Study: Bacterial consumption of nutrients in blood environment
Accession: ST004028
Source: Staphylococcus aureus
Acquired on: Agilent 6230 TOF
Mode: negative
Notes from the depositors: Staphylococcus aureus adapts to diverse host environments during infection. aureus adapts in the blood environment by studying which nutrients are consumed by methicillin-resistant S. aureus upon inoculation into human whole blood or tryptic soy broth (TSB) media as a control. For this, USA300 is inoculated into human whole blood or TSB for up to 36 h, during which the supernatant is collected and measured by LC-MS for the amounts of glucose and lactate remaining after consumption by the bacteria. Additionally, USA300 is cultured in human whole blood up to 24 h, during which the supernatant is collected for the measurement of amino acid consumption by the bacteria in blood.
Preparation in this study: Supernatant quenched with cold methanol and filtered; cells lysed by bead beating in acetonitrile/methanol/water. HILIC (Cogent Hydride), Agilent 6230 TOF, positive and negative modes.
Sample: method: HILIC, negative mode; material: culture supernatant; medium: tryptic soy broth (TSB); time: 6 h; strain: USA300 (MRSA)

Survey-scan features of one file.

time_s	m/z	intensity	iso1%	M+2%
715	134.864	3.8e4	-	-
715	134.889	3.2e4	-	-
715	136.862	1.4e4	-	-
715	240.091	1.2e4	-	-
715	136.886	1.2e4	-	-
715	164.945	1.2e4	-	-
715	228.058	1.1e4	-	-
716	144.922	4.1e4	16	-
716	388.184	9.0e3	-	-
716	335.065	5.9e3	-	-
717	318.096	4.7e4	19	35
717	396.114	9.9e3	-	-
717	913.460	6.4e3	-	-
718	176.825	4.4e4	-	-
718	173.830	2.5e4	-	-
718	520.219	1.1e4	-	-
718	248.850	1.1e4	-	-
718	175.827	9.3e3	-	-
718	90.130	9.2e3	-	-
718	246.851	8.6e3	-	-
718	250.847	7.6e3	-	-
718	184.858	6.9e3	-	-
719	180.861	2.4e4	13	73
719	178.862	2.1e4	-	-
719	1038.001	7.0e3	-	-
720	1035.745	6.4e3	-	-
721	148.949	7.4e3	-	-
722	760.398	2.0e4	-	-
722	778.481	1.2e4	43	-
722	180.895	1.1e4	-	-
722	138.866	6.3e3	-	-
722	190.927	5.8e3	-	-
723	174.955	3.1e4	-	-
723	136.867	1.9e4	-	-
723	238.857	1.9e4	-	-
723	173.925	7.5e3	-	-
723	128.877	6.1e3	-	-
723	301.161	5.7e3	-	-
723	278.127	5.6e3	-	-
724	164.934	1.8e4	-	-
